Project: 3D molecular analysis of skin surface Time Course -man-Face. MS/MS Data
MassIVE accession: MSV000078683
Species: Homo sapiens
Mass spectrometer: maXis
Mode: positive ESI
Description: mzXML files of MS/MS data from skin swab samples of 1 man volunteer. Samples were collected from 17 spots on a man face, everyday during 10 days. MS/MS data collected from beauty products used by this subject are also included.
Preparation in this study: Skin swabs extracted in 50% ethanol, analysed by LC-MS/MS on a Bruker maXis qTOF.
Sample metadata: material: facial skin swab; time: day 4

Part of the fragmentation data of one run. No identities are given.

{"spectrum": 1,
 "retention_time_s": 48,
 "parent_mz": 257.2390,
 "mz": [98.1051, 130.0469, 213.0310, 220.2136, 213.9733, 149.0887, 213.0891, 163.0034, 237.2203, 123.1170, 241.1356, 255.2251, 103.0752, 135.1183, 153.1354, 173.0486],
 "intensity": [100, 96, 81, 81, 80, 74, 70, 69, 69, 67, 63, 61, 59, 57, 57, 24]}

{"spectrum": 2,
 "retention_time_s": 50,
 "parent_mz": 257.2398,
 "mz": [219.2168, 191.1461, 167.1383, 243.1364, 241.1417, 225.1468, 135.1114, 115.0793, 197.0291, 164.9225, 195.1784],
 "intensity": [100, 50, 48, 44, 40, 39, 33, 32, 28, 27, 12]}

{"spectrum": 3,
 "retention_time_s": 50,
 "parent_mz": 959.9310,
 "mz": [933.0967, 810.4072, 852.1046, 856.8113, 729.9136, 154.0950, 748.5012, 943.9928, 699.5538, 402.2672],
 "intensity": [100, 66, 64, 61, 56, 51, 46, 44, 10, 8]}

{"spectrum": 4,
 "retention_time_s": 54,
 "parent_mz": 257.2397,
 "mz": [237.2286, 219.2029, 123.1157, 195.1646, 237.1102, 197.0208, 196.0888, 196.1446, 92.9678, 255.1522, 111.0794, 215.1932, 211.1472, 238.2301, 220.2108],
 "intensity": [100, 93, 62, 61, 59, 58, 57, 57, 54, 47, 45, 42, 41, 41, 37]}

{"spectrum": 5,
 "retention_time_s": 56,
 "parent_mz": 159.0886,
 "mz": [97.9671, 132.0862, 120.9688, 145.8476],
 "intensity": [100, 45, 5, 4]}

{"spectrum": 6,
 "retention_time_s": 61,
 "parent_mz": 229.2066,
 "mz": [183.1112, 99.0556, 222.0812, 191.1812, 211.1094, 123.0817, 198.1313, 209.1878, 183.9363, 116.0688, 144.1102, 185.9881, 195.0449, 155.1196, 189.1199, 227.0964, 128.9552, 132.0931],
 "intensity": [100, 39, 38, 37, 37, 35, 34, 34, 33, 31, 31, 31, 31, 29, 28, 28, 27, 27]}

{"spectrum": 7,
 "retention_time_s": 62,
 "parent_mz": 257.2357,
 "mz": [215.2006, 181.1610, 219.2107, 237.2226, 240.0765, 154.9311, 220.0215, 204.1320, 139.1154, 103.0731, 167.1447, 236.9412, 202.1859, 163.1407, 187.0752, 238.2390, 103.0529, 217.0674],
 "intensity": [100, 79, 69, 60, 53, 51, 51, 50, 50, 49, 48, 44, 43, 42, 40, 39, 39, 39]}

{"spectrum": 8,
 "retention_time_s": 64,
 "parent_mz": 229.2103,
 "mz": [227.0842, 186.9501, 191.1809, 118.0856, 123.1147, 183.1139, 76.0845, 135.1176, 109.0933, 121.1045, 116.0699, 117.0971, 193.1564, 187.9147, 227.1640, 209.1963, 151.1101, 159.1336],
 "intensity": [100, 72, 68, 61, 59, 57, 54, 54, 51, 50, 47, 47, 47, 45, 45, 43, 41, 39]}

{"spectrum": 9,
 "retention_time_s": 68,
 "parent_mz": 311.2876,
 "mz": [271.2526, 213.1266, 193.1480, 241.1012, 239.0013, 189.0375, 251.0984, 309.1698, 293.0665, 272.2566, 309.1349, 247.2466, 153.0490, 222.2351, 231.9463, 302.1757, 303.1729, 164.8967],
 "intensity": [100, 70, 60, 59, 58, 43, 43, 43, 42, 41, 41, 40, 39, 39, 33, 32, 30, 28]}

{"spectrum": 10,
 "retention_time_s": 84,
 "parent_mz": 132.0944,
 "mz": [97.9059, 130.1625, 130.0694, 113.9630],
 "intensity": [100, 93, 72, 58]}

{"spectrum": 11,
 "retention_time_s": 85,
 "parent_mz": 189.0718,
 "mz": [146.0595, 143.0893, 117.0566, 143.0710, 118.0662, 144.0838, 142.0697, 159.1487, 148.0213, 189.0733, 141.9843, 160.0740],
 "intensity": [100, 50, 43, 43, 37, 34, 33, 32, 31, 31, 28, 23]}

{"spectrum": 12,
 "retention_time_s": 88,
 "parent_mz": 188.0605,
 "mz": [146.0580, 120.0292, 119.0652, 142.0620, 144.0795, 147.0610, 118.0715, 155.0995, 171.1059, 143.0654, 113.9737, 117.0518, 173.1348, 97.9926, 139.1432, 169.1201, 127.0568, 145.9532],
 "intensity": [100, 36, 27, 25, 25, 23, 23, 23, 23, 22, 22, 21, 21, 20, 20, 19, 16, 16]}

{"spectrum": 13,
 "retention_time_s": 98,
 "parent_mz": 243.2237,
 "mz": [209.0840, 115.9605, 207.1373, 217.0703, 159.1261, 223.9059, 208.8164, 138.9297, 200.9454, 102.0592],
 "intensity": [100, 94, 91, 91, 81, 81, 74, 72, 51, 21]}

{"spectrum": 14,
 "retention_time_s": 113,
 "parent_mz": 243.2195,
 "mz": [198.9980, 197.1213, 151.1078, 205.1886, 206.2048, 182.0785, 111.1276, 173.1613, 129.9902, 157.1166, 183.0951, 187.1707, 223.1950, 115.1092, 229.1152, 224.9110, 135.1138, 182.9497],
 "intensity": [100, 85, 83, 81, 79, 74, 67, 66, 64, 62, 62, 62, 62, 60, 59, 53, 52, 52]}

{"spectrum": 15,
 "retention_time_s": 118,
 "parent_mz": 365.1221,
 "mz": [313.0808, 305.1725, 363.2206, 102.9297, 322.1469, 307.1366, 342.1604, 346.0962, 233.1544, 345.9037],
 "intensity": [100, 98, 94, 86, 80, 63, 61, 53, 31, 25]}

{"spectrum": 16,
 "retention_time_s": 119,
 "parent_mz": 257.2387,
 "mz": [201.1797, 126.0314, 121.0980, 239.0323, 135.1178, 236.9290, 181.1610, 215.2065, 219.2104, 169.1616, 119.0805, 134.9633, 153.1255, 234.9602, 111.1107, 242.1007, 149.1300, 128.9574],
 "intensity": [100, 90, 86, 83, 81, 81, 79, 79, 78, 76, 72, 71, 67, 67, 66, 55, 40, 24]}

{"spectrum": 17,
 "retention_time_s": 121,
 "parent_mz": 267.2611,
 "mz": [123.9532, 112.0885, 157.1165, 177.9554, 169.0970, 197.9352, 226.9302, 229.2142, 265.1351, 247.2276, 146.0496, 173.0984, 220.9289, 220.9496, 208.1241, 96.8876],
 "intensity": [100, 84, 82, 81, 77, 77, 77, 75, 70, 67, 58, 58, 47, 33, 19, 9]}

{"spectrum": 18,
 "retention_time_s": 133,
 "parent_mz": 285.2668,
 "mz": [283.1484, 86.9410, 143.1177, 247.2376, 137.1267, 283.1884, 265.2513, 257.2484, 137.0568, 196.8024, 216.9059, 246.8993, 283.1201, 243.2349, 248.2490, 261.2374, 168.0656, 238.8074],
 "intensity": [100, 47, 46, 38, 37, 36, 35, 34, 31, 31, 29, 27, 27, 25, 24, 23, 14, 4]}

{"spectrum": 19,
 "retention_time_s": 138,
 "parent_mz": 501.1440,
 "mz": [440.0439, 329.0609, 221.1096, 115.9821, 346.9897, 321.9153, 499.0928, 241.1048, 499.1973, 445.1102, 432.1096, 269.1364, 251.1241],
 "intensity": [100, 74, 69, 63, 55, 52, 52, 50, 47, 44, 42, 39, 35]}

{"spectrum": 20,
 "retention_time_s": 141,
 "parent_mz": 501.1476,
 "mz": [369.0701, 185.0795, 403.1491, 440.9116, 310.8940, 336.6527, 241.1444, 338.0053, 349.0942, 182.0566, 218.1241, 269.0901, 429.8319, 458.2300, 461.6875, 265.0082, 366.0898, 430.1126],
 "intensity": [100, 87, 80, 80, 79, 79, 75, 73, 71, 70, 66, 62, 62, 62, 61, 59, 52, 52]}

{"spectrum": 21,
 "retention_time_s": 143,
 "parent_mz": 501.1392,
 "mz": [301.0760, 456.5529, 194.0341, 333.1707, 486.2409, 265.1022, 298.1584, 356.1317, 423.1078, 431.1535, 393.3941, 436.9962, 439.3334, 195.0863, 137.0568, 499.2296, 299.1903, 343.1881],
 "intensity": [100, 98, 96, 94, 94, 83, 83, 81, 81, 81, 75, 75, 73, 69, 67, 67, 65, 65]}

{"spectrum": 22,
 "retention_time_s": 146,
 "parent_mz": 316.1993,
 "mz": [187.1065, 209.0766, 263.0893, 269.0642, 227.0962, 111.0393, 194.0634, 277.1322, 267.9814, 190.1009, 225.0925, 249.0747, 192.0708, 197.0959, 161.1005, 195.1420, 292.8998, 202.0161],
 "intensity": [100, 93, 85, 73, 62, 59, 59, 59, 58, 56, 56, 56, 54, 54, 53, 53, 53, 52]}

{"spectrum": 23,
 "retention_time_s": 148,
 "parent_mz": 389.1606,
 "mz": [371.4295, 359.1506, 387.1858, 347.6866, 196.0690, 334.0725, 147.0470, 212.1051, 149.0206, 132.0427, 253.1052, 146.0591, 369.1201, 331.0708, 188.0753, 339.0089, 252.0803, 259.1252],
 "intensity": [100, 81, 74, 70, 62, 62, 61, 61, 55, 54, 54, 53, 53, 51, 49, 46, 43, 42]}

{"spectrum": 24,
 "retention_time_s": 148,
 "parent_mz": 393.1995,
 "mz": [310.1647, 389.4527, 239.0937, 303.1834, 367.1191, 175.0335, 197.1238, 303.0968, 390.1836, 313.1548, 176.0487, 243.1299, 348.1840, 391.1553, 267.1740, 309.1560, 350.1812, 351.1801],
 "intensity": [100, 92, 82, 72, 72, 66, 66, 66, 59, 58, 55, 55, 54, 54, 52, 51, 49, 49]}

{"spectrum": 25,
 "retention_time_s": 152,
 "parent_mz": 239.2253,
 "mz": [199.0848, 181.0940, 237.1036, 123.1169, 201.1232, 181.0404, 167.1381, 237.2044, 128.9868, 193.1232, 208.1382, 211.9371, 201.1853],
 "intensity": [100, 91, 85, 80, 80, 76, 74, 74, 72, 70, 67, 52, 24]}

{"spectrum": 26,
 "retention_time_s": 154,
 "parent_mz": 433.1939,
 "mz": [143.1131, 283.0781, 302.1378, 346.1963, 347.0337, 152.0707, 113.0682, 394.2436, 203.9813, 431.2462, 113.1444, 216.0364, 299.8657, 168.9907, 352.0310, 276.0564, 264.8497, 265.7672],
 "intensity": [100, 90, 80, 79, 77, 74, 69, 67, 64, 62, 61, 56, 56, 54, 48, 44, 43, 39]}

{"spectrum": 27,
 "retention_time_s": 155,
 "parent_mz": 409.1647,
 "mz": [261.1924, 268.1180, 199.1717, 246.8305, 281.1356, 139.0586, 192.0210, 239.1243, 367.1417, 407.2283, 278.1103, 359.2447, 372.1968, 308.1522, 328.1689, 349.1723, 350.1623, 384.1836],
 "intensity": [100, 77, 74, 74, 68, 65, 65, 63, 63, 63, 61, 61, 60, 58, 56, 55, 55, 55]}

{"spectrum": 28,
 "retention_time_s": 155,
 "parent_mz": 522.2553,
 "mz": [522.2578, 116.0719, 518.5485, 204.1062, 140.0626, 279.1136, 181.0778, 289.0563, 261.1345, 270.1326, 327.1493, 519.2557, 289.1917, 480.4823, 304.0988, 459.1721, 514.2788, 286.0794],
 "intensity": [100, 63, 59, 56, 54, 52, 51, 51, 48, 48, 48, 48, 47, 47, 43, 40, 40, 37]}

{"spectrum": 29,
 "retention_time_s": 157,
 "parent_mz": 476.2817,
 "mz": [362.6632, 450.4287, 358.2233, 457.2934, 254.1067, 474.3118, 251.1174, 349.1279, 359.2034, 177.0192, 293.0939, 417.1437, 247.1341, 261.1443, 267.1577, 238.1191, 473.2028, 300.1965],
 "intensity": [100, 94, 89, 82, 79, 77, 73, 73, 65, 64, 61, 61, 59, 58, 58, 55, 52, 50]}

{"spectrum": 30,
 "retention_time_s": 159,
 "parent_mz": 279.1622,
 "mz": [120.0825, 267.0895, 149.0304, 165.9951, 166.0849, 195.1421, 223.0045, 237.0945, 249.0340, 277.1191, 177.0167, 207.8800, 204.9604, 190.9169, 191.9578, 273.7038, 231.1169, 266.0951],
 "intensity": [100, 38, 33, 28, 27, 27, 26, 26, 25, 25, 23, 22, 21, 19, 19, 18, 17, 13]}

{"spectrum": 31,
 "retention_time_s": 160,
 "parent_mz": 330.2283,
 "mz": [199.1436, 171.1486, 231.1632, 200.1477, 296.0726, 311.1890, 190.8590, 161.9377, 288.0827, 171.0382, 147.0445, 228.1999, 116.8495, 243.0770, 264.9177, 307.1993, 180.0829, 233.0663],
 "intensity": [100, 91, 34, 33, 30, 28, 27, 26, 26, 25, 23, 21, 19, 19, 19, 17, 17, 13]}

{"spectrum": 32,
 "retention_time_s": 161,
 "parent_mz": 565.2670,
 "mz": [283.1564, 321.1688, 268.1638, 445.1934, 250.9534, 562.2218, 321.1331, 536.5964, 207.0943, 320.0996, 323.1493, 490.0800, 541.4298, 488.7107, 238.0760, 341.1413, 505.1216, 426.9856],
 "intensity": [100, 100, 92, 92, 87, 83, 79, 79, 77, 77, 77, 77, 77, 75, 71, 71, 71, 69]}

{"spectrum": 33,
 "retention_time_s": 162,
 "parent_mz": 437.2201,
 "mz": [177.1277, 265.0991, 240.1534, 167.0763, 245.0982, 251.1047, 368.9632, 141.0656, 303.0898, 316.1273, 349.1576, 395.1568, 281.1924, 435.2131, 249.1091, 306.0874, 350.1662, 315.3705],
 "intensity": [100, 96, 91, 89, 89, 89, 87, 83, 83, 83, 83, 83, 79, 79, 77, 77, 77, 74]}

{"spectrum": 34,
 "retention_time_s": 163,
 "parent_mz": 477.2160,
 "mz": [233.0662, 459.2812, 277.1255, 275.1212, 106.0546, 222.0779, 95.0886, 469.8532, 147.1121, 389.3387, 402.1987, 130.0513, 344.1549, 404.2090, 149.0569, 165.1012, 297.1489, 352.0533],
 "intensity": [100, 100, 88, 87, 85, 84, 79, 78, 76, 76, 75, 74, 74, 74, 72, 71, 68, 68]}

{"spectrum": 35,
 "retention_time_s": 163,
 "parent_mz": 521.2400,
 "mz": [252.0739, 283.1516, 510.9624, 227.0168, 269.0869, 333.1381, 199.0622, 434.6736, 375.1594, 511.2504, 472.3588, 435.8154, 296.2336, 484.1887, 151.0415, 96.0498, 257.0882, 388.0986],
 "intensity": [100, 100, 92, 91, 89, 89, 81, 81, 77, 75, 72, 69, 67, 62, 59, 58, 56, 56]}

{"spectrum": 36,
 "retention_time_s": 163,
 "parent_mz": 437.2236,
 "mz": [188.0537, 131.0861, 325.1438, 206.0873, 419.2275, 298.1207, 257.1297, 137.0569, 279.0704, 435.2173, 243.0336, 213.0278, 365.2565, 434.1924, 435.1261, 285.1680, 263.1228, 327.0594],
 "intensity": [100, 98, 98, 84, 84, 81, 76, 72, 72, 72, 71, 67, 67, 67, 66, 64, 62, 60]}

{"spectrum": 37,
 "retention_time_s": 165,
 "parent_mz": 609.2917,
 "mz": [606.2214, 544.9361, 121.0934, 411.2415, 347.1371, 326.1563, 212.0411, 353.1929, 281.1488, 295.1860, 366.1773, 249.1246, 283.1882, 285.1140, 399.1506, 297.1658, 249.1026, 332.1214],
 "intensity": [100, 87, 81, 75, 67, 64, 61, 59, 58, 58, 58, 57, 57, 57, 57, 55, 54, 54]}

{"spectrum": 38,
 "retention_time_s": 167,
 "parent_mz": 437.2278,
 "mz": [437.2334, 421.6964, 416.5054, 199.0677, 175.1149, 262.9903, 123.0439, 281.1055, 103.0609, 291.0494, 225.0985, 297.0733, 317.1577, 435.2503, 313.1862, 388.1494, 423.1813, 295.1451],
 "intensity": [100, 47, 44, 42, 37, 35, 34, 34, 33, 32, 31, 31, 31, 31, 30, 30, 30, 28]}

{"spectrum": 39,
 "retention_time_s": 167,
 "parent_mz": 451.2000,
 "mz": [183.1136, 441.4425, 448.7571, 335.2591, 240.1502, 419.6797, 443.2090, 203.9327, 266.1564, 154.0651, 167.0710, 219.1512, 221.0676, 329.0708, 357.2292, 151.0390, 332.2049, 246.1430],
 "intensity": [100, 100, 100, 92, 84, 79, 79, 77, 74, 72, 72, 69, 69, 69, 69, 64, 62, 61]}

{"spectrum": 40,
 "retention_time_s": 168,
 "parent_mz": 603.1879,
 "mz": [603.1897, 241.1168, 592.2966, 291.1206, 307.1714, 113.0238, 600.0574, 600.6182, 601.2769, 318.1406, 416.2499, 201.0695, 155.0624, 415.1380, 313.0844, 569.2220, 280.1488, 284.1237],
 "intensity": [100, 91, 87, 85, 84, 81, 77, 75, 74, 68, 68, 67, 64, 62, 61, 58, 57, 57]}

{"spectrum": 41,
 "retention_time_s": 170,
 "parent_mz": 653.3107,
 "mz": [631.8717, 294.0182, 498.5634, 651.3540, 539.2281, 428.0724, 481.0285, 446.0880, 638.2114, 182.0623, 207.1088, 279.0175, 492.1535, 518.0327, 305.1379, 454.2175, 309.1247, 530.1800],
 "intensity": [100, 79, 77, 76, 73, 72, 70, 68, 68, 66, 65, 61, 61, 61, 59, 58, 56, 55]}

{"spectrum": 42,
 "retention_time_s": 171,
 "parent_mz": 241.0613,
 "mz": [239.0880, 222.0872, 154.0703, 159.9709, 182.1322, 126.0896, 226.0047, 203.1126, 220.1575, 239.1494, 181.0444, 201.1827, 220.9615, 198.0137, 139.1082, 239.1186, 227.0771, 165.1219],
 "intensity": [100, 89, 76, 75, 69, 68, 64, 62, 62, 62, 57, 56, 53, 50, 49, 47, 44, 36]}

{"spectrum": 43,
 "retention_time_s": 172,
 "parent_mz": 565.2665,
 "mz": [562.2590, 563.1363, 351.6879, 249.0687, 559.2380, 265.1157, 563.2553, 557.8268, 133.1039, 464.9271, 516.7291, 540.6713, 176.1044, 563.1694, 480.1822, 136.0709, 351.1320, 241.0398],
 "intensity": [100, 81, 67, 66, 64, 63, 63, 61, 58, 56, 54, 54, 52, 51, 46, 43, 43, 42]}

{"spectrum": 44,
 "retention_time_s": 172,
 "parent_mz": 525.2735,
 "mz": [430.8609, 422.7565, 332.2202, 508.5186, 522.2180, 516.9462, 201.1206, 440.7621, 307.1206, 357.8020, 267.1526, 281.1230, 297.0705, 512.9942, 219.0898, 510.3425, 245.1142, 305.1346],
 "intensity": [100, 98, 97, 95, 95, 94, 88, 86, 81, 78, 72, 70, 70, 69, 66, 66, 61, 59]}

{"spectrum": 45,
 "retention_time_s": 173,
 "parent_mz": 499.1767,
 "mz": [416.1895, 490.2085, 387.1431, 343.0695, 312.1803, 305.1485, 350.0513, 333.1677, 497.5953, 478.2173, 136.0779, 151.0442, 395.0308, 276.2452, 328.0938, 496.2066, 497.0227, 497.2298],
 "intensity": [100, 97, 90, 87, 82, 80, 80, 75, 75, 74, 71, 71, 71, 69, 69, 69, 69, 69]}

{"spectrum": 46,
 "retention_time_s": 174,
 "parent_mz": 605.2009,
 "mz": [603.2956, 352.2036, 208.0554, 603.1994, 603.4960, 603.3445, 603.2614, 304.8846, 151.0296, 261.0580, 338.0026, 303.1252, 197.8067, 509.2016, 313.1344, 242.1476, 299.1360, 437.2221],
 "intensity": [100, 83, 75, 67, 67, 66, 54, 51, 49, 49, 49, 46, 45, 45, 44, 42, 42, 42]}

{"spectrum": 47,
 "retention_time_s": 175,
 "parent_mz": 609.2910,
 "mz": [607.3056, 464.8629, 122.8412, 565.4020, 373.2043, 572.7852, 230.2615, 114.0653, 286.1508, 456.1797, 480.0777, 205.0432, 272.1553, 306.0184, 534.2797, 485.3075, 237.0059, 507.2226],
 "intensity": [100, 96, 87, 85, 83, 83, 82, 78, 76, 76, 76, 74, 74, 72, 69, 67, 65, 65]}

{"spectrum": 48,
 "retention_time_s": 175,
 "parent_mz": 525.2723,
 "mz": [513.0125, 508.4784, 377.2177, 461.7399, 238.0519, 453.9719, 237.0853, 509.8437, 343.1041, 523.7703, 517.9697, 266.0986, 169.0531, 440.2108, 90.0548, 125.1060, 185.1016, 258.8693],
 "intensity": [100, 95, 94, 94, 91, 88, 82, 82, 80, 74, 73, 71, 70, 70, 67, 67, 65, 65]}

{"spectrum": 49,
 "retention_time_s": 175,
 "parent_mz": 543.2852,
 "mz": [541.5141, 205.1316, 283.1789, 493.8863, 541.4493, 181.0460, 251.0673, 385.8872, 431.2288, 173.1220, 332.1042, 314.1422, 498.1506, 535.5237, 347.1602, 540.2597, 480.4703, 344.1039],
 "intensity": [100, 81, 78, 78, 78, 76, 75, 72, 72, 68, 66, 65, 63, 63, 60, 60, 59, 56]}

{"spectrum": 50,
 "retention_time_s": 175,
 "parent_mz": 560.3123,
 "mz": [543.2990, 544.2409, 557.7659, 351.0053, 558.6265, 295.1287, 499.2884, 535.3164, 494.9041, 551.5458, 444.1743, 119.0914, 151.1054, 402.1476, 205.0774, 371.2267, 241.0677, 263.1297],
 "intensity": [100, 71, 66, 61, 61, 58, 52, 51, 50, 50, 49, 48, 48, 48, 47, 46, 43, 42]}

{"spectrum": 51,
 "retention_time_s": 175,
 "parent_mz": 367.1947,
 "mz": [307.1057, 365.1362, 365.1757, 365.1896, 201.1178, 180.1393, 360.2005, 307.1871, 321.1872, 149.0742, 345.2013, 203.1041, 248.1555, 284.1846, 329.1908, 241.0152, 261.0514, 164.9839],
 "intensity": [100, 89, 70, 62, 56, 52, 52, 51, 51, 48, 48, 47, 47, 47, 46, 45, 45, 43]}

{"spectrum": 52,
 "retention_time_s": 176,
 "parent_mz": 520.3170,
 "mz": [434.1053, 509.2273, 380.1062, 503.2977, 279.0970, 137.1757, 462.2181, 498.4962, 480.4781, 177.1092, 219.1159, 267.1541, 476.7161, 144.1052, 252.1276, 138.0186, 485.1751, 261.1506],
 "intensity": [100, 98, 92, 92, 90, 86, 86, 85, 81, 76, 76, 76, 76, 75, 73, 71, 71, 69]}

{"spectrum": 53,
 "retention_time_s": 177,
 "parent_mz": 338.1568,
 "mz": [338.1590, 143.1154, 328.1690, 335.6640, 266.2995, 300.1723, 307.1679, 225.1405, 237.1464, 137.0569, 305.1654, 277.0459, 170.1362, 155.9409],
 "intensity": [100, 39, 29, 25, 24, 21, 20, 17, 17, 17, 16, 14, 12, 10]}

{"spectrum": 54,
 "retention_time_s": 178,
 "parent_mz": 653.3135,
 "mz": [295.1691, 590.3314, 383.1505, 456.3191, 634.4000, 267.1562, 246.1431, 369.2117, 148.9670, 209.1472, 323.1800, 615.7502, 366.2309, 303.9323, 367.1670, 643.1022, 353.1071, 583.0711],
 "intensity": [100, 91, 83, 77, 77, 74, 71, 69, 68, 68, 68, 66, 65, 63, 63, 63, 62, 62]}

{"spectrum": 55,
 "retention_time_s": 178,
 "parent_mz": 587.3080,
 "mz": [177.1096, 287.1476, 583.0566, 399.2543, 456.5530, 585.3101, 283.1783, 305.1619, 542.9359, 179.1226, 438.1203, 584.2780, 120.0815, 331.1775, 440.3477, 520.0090, 393.1968, 526.1816],
 "intensity": [100, 78, 55, 49, 49, 49, 46, 45, 43, 42, 42, 42, 41, 40, 40, 40, 39, 38]}

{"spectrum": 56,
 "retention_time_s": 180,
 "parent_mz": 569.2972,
 "mz": [267.1219, 540.8652, 225.1465, 293.0667, 347.8239, 503.3162, 323.1588, 495.5811, 546.7038, 195.2393, 567.2883, 566.2896, 341.0422, 102.8550, 325.1547, 349.2173, 454.1494, 283.1584],
 "intensity": [100, 86, 66, 60, 60, 60, 58, 57, 56, 54, 53, 50, 49, 46, 46, 46, 46, 44]}

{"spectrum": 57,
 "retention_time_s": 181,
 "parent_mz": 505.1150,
 "mz": [211.1623, 188.0730, 309.1282, 462.9549, 282.0778, 267.1481, 197.1295, 133.0992, 153.0491, 130.8858, 356.2073, 386.1293, 479.1794, 403.6893, 307.1403, 306.0843, 350.2261, 304.1548],
 "intensity": [100, 73, 68, 66, 64, 61, 60, 57, 57, 55, 54, 54, 54, 52, 50, 49, 49, 48]}

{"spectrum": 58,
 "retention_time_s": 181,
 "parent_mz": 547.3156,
 "mz": [426.2213, 544.2961, 459.6505, 309.1807, 265.1529, 391.1358, 545.1859, 183.0303, 274.0826, 544.3425, 397.2569, 133.0831, 291.1143, 544.8163, 170.0922, 304.1166, 333.1747, 545.2814],
 "intensity": [100, 93, 90, 88, 83, 80, 75, 73, 73, 72, 70, 68, 68, 68, 67, 67, 65, 65]}

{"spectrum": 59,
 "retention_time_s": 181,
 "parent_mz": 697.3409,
 "mz": [675.9977, 551.1527, 603.4755, 624.6281, 267.1611, 273.1772, 279.1206, 475.1404, 330.1047, 616.1954, 304.1929, 539.2142, 211.0688, 418.1690, 440.7075, 416.2137, 511.6785, 683.2878],
 "intensity": [100, 98, 93, 90, 88, 81, 74, 74, 71, 71, 69, 69, 66, 66, 66, 64, 64, 64]}

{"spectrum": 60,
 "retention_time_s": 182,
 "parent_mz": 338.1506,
 "mz": [336.1497, 241.0553, 335.6572, 263.1587, 217.1057, 99.0556, 195.1200, 202.1012, 293.0568, 158.9982, 283.1889, 307.1125, 313.1517, 321.1693, 90.8953, 130.1514, 138.0889, 147.0496],
 "intensity": [100, 83, 82, 77, 75, 74, 71, 71, 71, 66, 65, 65, 63, 62, 58, 58, 58, 58]}

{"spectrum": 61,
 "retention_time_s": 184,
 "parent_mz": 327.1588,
 "mz": [325.1674, 145.0698, 295.1364, 293.1145, 137.0575, 111.1191, 169.9001, 237.1497, 107.0882, 312.1871, 242.8383, 219.1338, 303.1489, 151.0514, 222.0751, 309.1456, 127.0726, 214.0576],
 "intensity": [100, 61, 60, 58, 53, 51, 50, 45, 44, 44, 43, 42, 42, 41, 40, 40, 39, 39]}

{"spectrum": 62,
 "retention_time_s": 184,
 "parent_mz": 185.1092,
 "mz": [185.1129, 141.9512, 103.0590, 162.0113, 109.0663, 137.8644, 118.9437, 168.1045, 163.1152, 89.8621, 144.8637, 152.0633, 138.9391, 133.0992, 103.1196],
 "intensity": [100, 24, 20, 18, 17, 16, 15, 14, 13, 13, 13, 12, 10, 10, 3]}

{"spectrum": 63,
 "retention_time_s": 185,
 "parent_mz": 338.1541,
 "mz": [336.1704, 245.0858, 317.2041, 147.1218, 234.9875, 228.1308, 309.2085, 286.0797, 163.0770, 213.1180, 299.8897, 262.1391, 317.8886, 318.1619, 183.1003, 279.1237, 201.9142, 273.2395],
 "intensity": [100, 88, 88, 83, 83, 78, 78, 75, 73, 71, 71, 68, 68, 68, 64, 64, 63, 63]}

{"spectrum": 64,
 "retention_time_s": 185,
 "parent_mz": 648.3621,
 "mz": [646.2964, 630.7761, 514.6810, 637.1655, 357.6660, 432.1792, 625.4985, 160.8858, 397.1892, 645.3253, 476.1341, 311.1504, 545.1737, 603.6805, 269.0446, 377.1900, 486.4869, 499.1942],
 "intensity": [100, 84, 74, 74, 71, 70, 68, 66, 66, 64, 63, 62, 62, 62, 58, 58, 58, 58]}

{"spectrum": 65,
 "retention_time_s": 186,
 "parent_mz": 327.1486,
 "mz": [295.1271, 137.0588, 181.1127, 307.1575, 229.0607, 292.1066, 107.0922, 325.1080, 183.0814, 177.0457, 325.1898, 205.0657, 286.2816, 96.9963, 249.2663, 225.0838, 187.1160, 213.0889],
 "intensity": [100, 72, 72, 65, 63, 62, 58, 57, 53, 48, 46, 45, 45, 44, 43, 42, 41, 41]}

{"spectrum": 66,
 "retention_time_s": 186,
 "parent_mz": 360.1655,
 "mz": [227.1762, 358.1547, 143.0988, 207.1033, 327.1627, 133.0857, 231.1106, 328.0429, 208.1009, 252.1253, 326.1711, 357.6743, 99.0377, 107.0902, 164.0825, 210.0549, 307.2342, 209.0926],
 "intensity": [100, 91, 75, 75, 75, 71, 63, 63, 60, 60, 60, 58, 57, 57, 57, 57, 56, 54]}

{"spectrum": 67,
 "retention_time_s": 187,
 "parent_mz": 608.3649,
 "mz": [600.8817, 597.9969, 480.1511, 281.1157, 601.3239, 381.1897, 529.7306, 291.0870, 286.1672, 393.1891, 499.1676, 156.0827, 404.2851, 202.0783, 363.2054, 245.1325, 321.1367, 389.1974],
 "intensity": [100, 88, 71, 67, 67, 66, 66, 63, 62, 62, 62, 61, 59, 58, 58, 57, 57, 54]}

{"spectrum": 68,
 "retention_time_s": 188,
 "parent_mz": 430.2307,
 "mz": [211.0987, 427.2466, 368.1606, 427.7218, 358.2419, 212.0963, 268.1636, 421.9049, 338.7961, 241.0648, 102.0913, 115.0385, 414.3352, 155.0301, 269.0868, 342.1233, 357.2142, 424.2220],
 "intensity": [100, 54, 51, 48, 42, 40, 40, 40, 39, 37, 36, 36, 36, 35, 34, 34, 33, 33]}

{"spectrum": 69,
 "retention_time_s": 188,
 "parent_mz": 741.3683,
 "mz": [483.1953, 707.5344, 664.1215, 637.1600, 734.8513, 227.0497, 123.0439, 737.4630, 331.1248, 674.3470, 649.0565, 720.4095, 738.7141, 664.3677, 739.4770, 469.2535, 607.7850, 489.1857],
 "intensity": [100, 98, 95, 87, 87, 83, 82, 82, 80, 78, 77, 77, 77, 73, 73, 70, 70, 67]}

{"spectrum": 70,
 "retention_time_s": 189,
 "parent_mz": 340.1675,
 "mz": [188.1083, 193.1259, 338.1608, 113.0491, 307.1155, 338.2433, 112.0419, 163.0744, 292.1031, 337.6762, 105.0751, 319.1957, 329.1794, 111.0812, 147.0493, 164.0824, 305.1306, 337.4019],
 "intensity": [100, 86, 83, 74, 71, 69, 68, 68, 66, 66, 65, 65, 65, 63, 62, 58, 58, 58]}

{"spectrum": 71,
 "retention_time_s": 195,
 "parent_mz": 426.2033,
 "mz": [423.1926, 263.0840, 244.0368, 254.1384, 199.1746, 182.9467, 175.0729, 241.0735, 107.8660, 307.2028, 415.7262, 263.1518, 227.1608, 287.1443, 319.1638, 424.2345, 226.0882, 303.1279],
 "intensity": [100, 97, 93, 85, 79, 77, 75, 75, 70, 69, 69, 67, 66, 66, 66, 66, 64, 64]}

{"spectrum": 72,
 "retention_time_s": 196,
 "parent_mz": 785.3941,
 "mz": [586.2951, 351.1424, 332.1214, 581.5770, 110.0723, 412.0290, 431.1078, 645.1375, 401.1294, 366.2344, 723.3610, 782.1005, 93.9141, 417.1392, 418.2253, 655.2469, 657.7304, 783.0748],
 "intensity": [100, 92, 87, 84, 82, 81, 81, 81, 79, 77, 76, 74, 73, 73, 73, 71, 71, 71]}

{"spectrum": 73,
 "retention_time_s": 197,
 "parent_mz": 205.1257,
 "mz": [178.1176, 162.0262, 173.0639, 106.9933, 170.0166, 169.0474, 186.9253],
 "intensity": [100, 88, 86, 74, 74, 70, 60]}

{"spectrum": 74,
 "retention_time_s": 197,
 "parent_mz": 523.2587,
 "mz": [520.2512, 520.7664, 521.2865, 336.8243, 384.6829, 433.4955, 513.2928, 493.2571, 409.1776, 371.2258, 199.1081, 274.1282, 498.2558, 147.0395, 261.1317, 479.4836, 512.2799, 157.0962],
 "intensity": [100, 100, 80, 63, 57, 56, 55, 54, 53, 51, 50, 50, 48, 46, 46, 46, 45, 44]}
